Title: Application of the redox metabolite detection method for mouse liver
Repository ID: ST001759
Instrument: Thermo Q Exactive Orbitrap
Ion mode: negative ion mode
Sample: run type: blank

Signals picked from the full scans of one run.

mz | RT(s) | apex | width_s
103.999 | 805 | 1.7e4 | 24
215.093 | 805 | 1.6e4 | 9
126.093 | 805 | 1.4e4 | 24
311.892 | 805 | 1.4e4 | 14
120.046 | 805 | 1.3e4 | 11
440.861 | 805 | 1.2e4 | 9
315.058 | 805 | 1.1e4 | 20
235.954 | 807 | 2.3e4 | 13
234.933 | 807 | 1.9e4 | 12
97.030 | 807 | 1.7e4 | 59
341.868 | 807 | 1.6e4 | 7
140.035 | 807 | 1.4e4 | 11
173.046 | 807 | 1.2e4 | 22
225.025 | 807 | 1.2e4 | 10
166.051 | 807 | 1.2e4 | 18
372.067 | 809 | 1.9e4 | 5
310.902 | 809 | 1.9e4 | 13
337.206 | 809 | 1.6e4 | 13
172.106 | 809 | 1.2e4 | 20
270.252 | 809 | 1.1e4 | 7
414.847 | 812 | 2.2e4 | 11
192.103 | 812 | 2.0e4 | 11
116.072 | 812 | 1.7e4 | 15
139.015 | 812 | 1.6e4 | 22
257.925 | 812 | 1.5e4 | 27
80.012 | 812 | 1.4e4 | 22
418.867 | 812 | 1.3e4 | 7
221.118 | 812 | 1.3e4 | 11
316.894 | 812 | 1.3e4 | 26
219.940 | 812 | 1.2e4 | 18
412.850 | 812 | 1.1e4 | 12
170.997 | 814 | 1.9e4 | 15
166.044 | 814 | 1.8e4 | 28
221.155 | 814 | 1.7e4 | 14
166.066 | 814 | 1.5e4 | 9
297.918 | 814 | 1.5e4 | 7
353.201 | 814 | 1.3e4 | 11
262.153 | 814 | 1.3e4 | 11
227.129 | 816 | 2.2e4 | 17
125.097 | 816 | 1.9e4 | 22
170.082 | 816 | 1.8e4 | 9
173.118 | 816 | 1.7e4 | 24
162.093 | 816 | 1.7e4 | 66
160.062 | 816 | 1.6e4 | 18
222.910 | 816 | 1.1e4 | 4
130.051 | 818 | 1.7e4 | 22
291.895 | 818 | 1.6e4 | 14
269.212 | 818 | 1.5e4 | 28
253.145 | 818 | 1.2e4 | 33
235.134 | 818 | 1.2e4 | 26
201.077 | 818 | 1.1e4 | 13
108.046 | 820 | 1.6e4 | 26
142.051 | 820 | 1.4e4 | 15
168.013 | 823 | 2.1e4 | 26
134.961 | 823 | 1.8e4 | 28
207.012 | 823 | 1.6e4 | 11
327.181 | 823 | 1.4e4 | 24
166.015 | 823 | 1.3e4 | 29
234.945 | 823 | 1.3e4 | 20
163.040 | 823 | 1.2e4 | 9
139.077 | 825 | 2.3e4 | 15
330.922 | 825 | 1.7e4 | 7
248.928 | 825 | 1.4e4 | 5
440.861 | 825 | 1.3e4 | 20
407.903 | 825 | 1.3e4 | 27
259.921 | 825 | 1.1e4 | 15
197.958 | 827 | 2.4e4 | 77
292.891 | 827 | 2.3e4 | 7
168.949 | 827 | 1.8e4 | 11
176.942 | 827 | 1.3e4 | 9
247.931 | 827 | 1.2e4 | 9
206.937 | 827 | 1.2e4 | 15
114.020 | 829 | 2.3e4 | 98
150.938 | 829 | 2.3e4 | 22
179.989 | 829 | 2.0e4 | 11
153.031 | 829 | 1.6e4 | 11
392.864 | 829 | 1.5e4 | 11
151.051 | 829 | 1.3e4 | 13
464.992 | 829 | 1.2e4 | 30
119.035 | 829 | 1.2e4 | 11
96.985 | 831 | 2.2e4 | 84
223.077 | 831 | 2.0e4 | 13
140.035 | 831 | 1.7e4 | 20
214.934 | 831 | 1.6e4 | 13
280.207 | 831 | 1.4e4 | 18
450.818 | 833 | 1.2e4 | 11
157.051 | 834 | 2.3e4 | 100
166.051 | 834 | 1.5e4 | 18
353.201 | 836 | 1.7e4 | 7
225.150 | 836 | 1.5e4 | 14
176.942 | 836 | 1.4e4 | 17
173.046 | 836 | 1.4e4 | 9
341.869 | 836 | 1.1e4 | 9
126.020 | 838 | 2.1e4 | 15
139.077 | 838 | 1.9e4 | 21
135.945 | 840 | 2.5e4 | 146
151.077 | 840 | 2.4e4 | 25
211.134 | 840 | 2.3e4 | 42
123.056 | 840 | 2.2e4 | 52
196.011 | 840 | 1.5e4 | 8
355.188 | 840 | 1.5e4 | 15
134.986 | 840 | 1.3e4 | 10
288.895 | 840 | 1.2e4 | 7
170.082 | 840 | 1.2e4 | 12
358.881 | 840 | 1.2e4 | 6
162.093 | 842 | 2.4e4 | 16
156.955 | 842 | 2.1e4 | 9
113.097 | 842 | 1.2e4 | 9
259.921 | 842 | 1.2e4 | 9
412.849 | 842 | 1.2e4 | 6
86.000 | 843 | 2.5e4 | 32
163.077 | 843 | 1.8e4 | 21
428.826 | 843 | 1.7e4 | 13
297.886 | 843 | 1.6e4 | 3
291.895 | 843 | 1.6e4 | 19
319.900 | 843 | 1.3e4 | 7
276.901 | 843 | 1.3e4 | 16
149.061 | 845 | 2.0e4 | 87
450.818 | 845 | 1.9e4 | 10
254.926 | 845 | 1.3e4 | 29
331.000 | 845 | 1.3e4 | 4
315.058 | 845 | 1.2e4 | 8
214.934 | 845 | 1.2e4 | 17
426.861 | 846 | 1.6e4 | 11
163.040 | 846 | 1.5e4 | 18
168.961 | 846 | 1.4e4 | 6
221.119 | 846 | 1.4e4 | 13
328.888 | 846 | 1.2e4 | 10
225.186 | 848 | 2.0e4 | 6
212.075 | 848 | 1.8e4 | 24
238.128 | 848 | 1.8e4 | 9
187.061 | 848 | 1.7e4 | 35
116.072 | 848 | 1.7e4 | 11
183.139 | 848 | 1.6e4 | 11
160.062 | 848 | 1.5e4 | 11
308.883 | 848 | 1.4e4 | 14
123.045 | 848 | 1.4e4 | 21
197.097 | 849 | 2.0e4 | 8
300.895 | 849 | 1.9e4 | 6
197.958 | 849 | 1.7e4 | 12
83.014 | 849 | 1.7e4 | 40
167.108 | 849 | 1.6e4 | 12
280.237 | 849 | 1.6e4 | 6
372.067 | 849 | 1.6e4 | 5
192.103 | 849 | 1.4e4 | 17
114.056 | 849 | 1.3e4 | 9
313.165 | 849 | 1.3e4 | 8
249.171 | 851 | 2.1e4 | 6
143.035 | 851 | 2.1e4 | 26
150.938 | 851 | 1.6e4 | 26
410.837 | 851 | 1.6e4 | 8
197.155 | 851 | 1.3e4 | 14
219.940 | 851 | 1.2e4 | 6
251.165 | 851 | 1.2e4 | 15
234.933 | 852 | 2.1e4 | 7
247.171 | 852 | 1.8e4 | 3
97.030 | 852 | 1.7e4 | 18
253.145 | 852 | 1.6e4 | 3
151.051 | 852 | 1.5e4 | 6
191.129 | 852 | 1.5e4 | 15
119.035 | 852 | 1.5e4 | 11
412.849 | 852 | 1.4e4 | 11
297.244 | 852 | 1.3e4 | 12
94.978 | 852 | 1.2e4 | 6
133.066 | 854 | 2.1e4 | 47
125.097 | 854 | 2.1e4 | 30
123.009 | 854 | 1.9e4 | 15
94.030 | 854 | 1.6e4 | 54
233.924 | 854 | 1.6e4 | 9
211.145 | 854 | 1.3e4 | 14
234.158 | 855 | 2.0e4 | 15
211.134 | 855 | 1.9e4 | 38
282.911 | 855 | 1.3e4 | 14
292.192 | 855 | 1.3e4 | 14
96.988 | 855 | 1.2e4 | 9
292.891 | 857 | 2.3e4 | 5
355.188 | 857 | 1.9e4 | 3
297.885 | 857 | 1.5e4 | 3
140.035 | 857 | 1.5e4 | 12
186.115 | 857 | 1.5e4 | 12
181.959 | 857 | 1.4e4 | 6
362.867 | 857 | 1.2e4 | 11
197.082 | 857 | 1.2e4 | 9
159.103 | 858 | 1.9e4 | 20
166.015 | 858 | 1.8e4 | 11
113.036 | 858 | 1.7e4 | 17
134.961 | 858 | 1.3e4 | 6
176.942 | 858 | 1.2e4 | 11
257.240 | 858 | 1.2e4 | 6
248.927 | 859 | 1.3e4 | 11
201.113 | 860 | 2.3e4 | 24
162.957 | 860 | 2.2e4 | 9
308.883 | 860 | 2.0e4 | 5
206.163 | 860 | 1.9e4 | 12
247.912 | 860 | 1.7e4 | 17
80.012 | 860 | 1.6e4 | 6
156.952 | 860 | 1.5e4 | 18
240.059 | 860 | 1.4e4 | 6
163.077 | 860 | 1.2e4 | 8
431.031 | 860 | 1.2e4 | 17
235.134 | 860 | 1.1e4 | 9
225.186 | 861 | 2.2e4 | 7
164.940 | 861 | 2.1e4 | 51
126.056 | 861 | 1.3e4 | 8
464.991 | 861 | 1.2e4 | 18
192.103 | 861 | 1.2e4 | 14
242.221 | 863 | 1.6e4 | 12
410.837 | 863 | 1.3e4 | 6
153.031 | 863 | 1.3e4 | 15
91.024 | 863 | 1.3e4 | 6
227.129 | 864 | 1.8e4 | 8
139.077 | 864 | 1.5e4 | 14
86.000 | 864 | 1.5e4 | 11
103.999 | 864 | 1.4e4 | 6
373.063 | 864 | 1.2e4 | 3
96.960 | 866 | 2.1e4 | 11
167.108 | 866 | 1.4e4 | 8
139.040 | 866 | 1.3e4 | 8
168.949 | 867 | 1.6e4 | 20
130.096 | 867 | 1.6e4 | 12
236.105 | 867 | 1.2e4 | 15
157.051 | 869 | 1.9e4 | 26
149.061 | 869 | 1.7e4 | 33
130.051 | 869 | 1.6e4 | 39
141.019 | 869 | 1.4e4 | 8
255.901 | 870 | 2.3e4 | 6
297.917 | 870 | 1.6e4 | 6
428.826 | 870 | 1.6e4 | 5
201.077 | 870 | 1.4e4 | 20
179.056 | 870 | 1.4e4 | 11
166.066 | 870 | 1.3e4 | 12
163.040 | 870 | 1.3e4 | 14
116.035 | 872 | 2.2e4 | 24
94.030 | 872 | 1.9e4 | 17
181.959 | 872 | 1.5e4 | 15
118.942 | 872 | 1.3e4 | 6
327.181 | 872 | 1.2e4 | 8
139.015 | 872 | 1.2e4 | 6
278.881 | 873 | 2.4e4 | 24
223.134 | 873 | 1.8e4 | 5
179.989 | 873 | 1.5e4 | 8
330.872 | 873 | 1.4e4 | 6
224.028 | 873 | 1.2e4 | 6
96.985 | 875 | 2.2e4 | 54
151.051 | 875 | 1.9e4 | 15
207.139 | 875 | 1.8e4 | 83
412.850 | 875 | 1.4e4 | 5
142.051 | 875 | 1.1e4 | 9
118.009 | 876 | 1.5e4 | 8
410.837 | 876 | 1.5e4 | 8
160.062 | 878 | 2.3e4 | 27
125.061 | 878 | 2.2e4 | 104
141.056 | 878 | 2.1e4 | 53
225.150 | 878 | 1.4e4 | 12
172.106 | 878 | 1.1e4 | 8
112.999 | 879 | 2.0e4 | 42
308.883 | 879 | 1.6e4 | 12
221.155 | 879 | 1.5e4 | 11
315.058 | 879 | 1.5e4 | 7
372.067 | 879 | 1.5e4 | 6
108.022 | 879 | 1.3e4 | 6
239.202 | 879 | 1.2e4 | 33
166.044 | 879 | 1.2e4 | 15
199.134 | 881 | 2.1e4 | 92
126.020 | 881 | 2.0e4 | 21
344.878 | 881 | 1.5e4 | 5
127.015 | 881 | 1.3e4 | 11
235.954 | 882 | 2.5e4 | 9
96.009 | 882 | 2.1e4 | 26
166.066 | 882 | 1.2e4 | 8
388.854 | 882 | 1.2e4 | 6
291.895 | 884 | 2.0e4 | 11
236.174 | 884 | 2.0e4 | 5
182.956 | 884 | 1.8e4 | 33
179.989 | 884 | 1.6e4 | 8
223.918 | 884 | 1.5e4 | 9
176.942 | 884 | 1.5e4 | 6
206.163 | 884 | 1.5e4 | 11
239.129 | 884 | 1.4e4 | 5
255.919 | 884 | 1.3e4 | 12
156.952 | 884 | 1.2e4 | 6
274.925 | 884 | 1.1e4 | 5
163.077 | 885 | 1.8e4 | 15
116.035 | 885 | 1.8e4 | 20
86.000 | 885 | 1.7e4 | 18
212.075 | 885 | 1.6e4 | 12
179.056 | 885 | 1.5e4 | 15
280.207 | 885 | 1.5e4 | 21
163.004 | 885 | 1.5e4 | 14
412.850 | 885 | 1.4e4 | 3
233.924 | 885 | 1.3e4 | 9
74.025 | 885 | 1.3e4 | 6
440.861 | 885 | 1.2e4 | 6
247.931 | 885 | 1.2e4 | 9
196.011 | 885 | 1.2e4 | 8
233.191 | 887 | 1.7e4 | 9
134.961 | 887 | 1.6e4 | 6
225.186 | 887 | 1.5e4 | 9
341.868 | 887 | 1.2e4 | 6
215.093 | 887 | 1.1e4 | 12
234.150 | 888 | 1.1e4 | 6
166.023 | 890 | 2.4e4 | 86
137.967 | 890 | 2.4e4 | 47
151.077 | 890 | 2.2e4 | 42
247.912 | 890 | 1.8e4 | 6
113.036 | 890 | 1.8e4 | 9
168.961 | 890 | 1.7e4 | 36
426.861 | 890 | 1.6e4 | 3
436.827 | 890 | 1.5e4 | 12
306.985 | 890 | 1.4e4 | 5
142.051 | 890 | 1.3e4 | 15
86.025 | 891 | 2.0e4 | 39
168.013 | 891 | 1.9e4 | 6
118.942 | 891 | 1.6e4 | 11
153.056 | 891 | 1.6e4 | 6
282.911 | 891 | 1.5e4 | 8
225.150 | 891 | 1.5e4 | 12
151.051 | 891 | 1.4e4 | 8
94.030 | 891 | 1.4e4 | 17
156.955 | 891 | 1.3e4 | 6
262.153 | 891 | 1.2e4 | 12
316.883 | 891 | 1.2e4 | 8
162.093 | 891 | 1.2e4 | 11
280.236 | 891 | 1.1e4 | 12
162.957 | 893 | 1.9e4 | 11
181.959 | 893 | 1.7e4 | 15
158.976 | 893 | 1.7e4 | 17
251.947 | 893 | 1.7e4 | 14
123.020 | 893 | 1.3e4 | 6
80.012 | 893 | 1.3e4 | 14
125.097 | 894 | 1.8e4 | 29
264.899 | 894 | 1.3e4 | 8
254.926 | 894 | 1.2e4 | 6
256.915 | 894 | 1.1e4 | 7
167.038 | 896 | 2.5e4 | 62
292.891 | 896 | 2.1e4 | 6
428.826 | 896 | 1.4e4 | 18
291.895 | 896 | 1.4e4 | 3
116.072 | 896 | 1.4e4 | 6
72.970 | 896 | 1.1e4 | 8
266.929 | 896 | 1.1e4 | 9
96.960 | 897 | 2.0e4 | 29
130.051 | 897 | 1.8e4 | 48
344.878 | 897 | 1.5e4 | 6
459.327 | 897 | 1.5e4 | 14
192.103 | 897 | 1.5e4 | 6
426.860 | 897 | 1.4e4 | 4
257.240 | 897 | 1.1e4 | 11
233.924 | 897 | 1.1e4 | 8
201.113 | 899 | 2.2e4 | 29
211.134 | 899 | 2.2e4 | 18
310.902 | 899 | 1.8e4 | 8
123.009 | 899 | 1.6e4 | 18
355.188 | 899 | 1.2e4 | 6
207.012 | 900 | 1.8e4 | 12
86.000 | 900 | 1.7e4 | 12
196.011 | 900 | 1.7e4 | 8
520.810 | 900 | 1.5e4 | 6
164.035 | 900 | 1.2e4 | 14
291.160 | 900 | 1.1e4 | 15
159.066 | 902 | 2.4e4 | 85
140.035 | 902 | 2.1e4 | 29
139.077 | 902 | 1.8e4 | 9
168.013 | 902 | 1.7e4 | 15
368.871 | 902 | 1.6e4 | 15
291.895 | 902 | 1.5e4 | 6
126.020 | 902 | 1.4e4 | 18
155.947 | 902 | 1.4e4 | 15
197.958 | 903 | 2.0e4 | 15
197.097 | 903 | 1.5e4 | 6
269.212 | 903 | 1.4e4 | 9
163.077 | 903 | 1.4e4 | 14
292.192 | 903 | 1.3e4 | 6
103.999 | 903 | 1.3e4 | 8
395.969 | 903 | 1.2e4 | 13
170.082 | 903 | 1.2e4 | 8
235.905 | 905 | 2.2e4 | 9
102.064 | 905 | 1.8e4 | 11
116.072 | 905 | 1.6e4 | 6
123.045 | 905 | 1.6e4 | 26
166.051 | 905 | 1.2e4 | 27
119.050 | 906 | 1.8e4 | 20
242.221 | 906 | 1.6e4 | 5
322.872 | 906 | 1.2e4 | 5
247.912 | 908 | 1.7e4 | 9
160.062 | 908 | 1.5e4 | 8
80.012 | 908 | 1.5e4 | 11
153.031 | 908 | 1.5e4 | 11
212.075 | 908 | 1.4e4 | 14
166.015 | 910 | 2.0e4 | 17
240.059 | 910 | 1.6e4 | 11
141.019 | 910 | 1.4e4 | 11
83.014 | 910 | 1.4e4 | 8
224.028 | 910 | 1.4e4 | 9
192.103 | 910 | 1.4e4 | 6
96.988 | 910 | 1.3e4 | 17
113.036 | 910 | 1.2e4 | 9
97.041 | 910 | 1.2e4 | 8
166.044 | 910 | 1.2e4 | 11
242.176 | 910 | 1.2e4 | 8
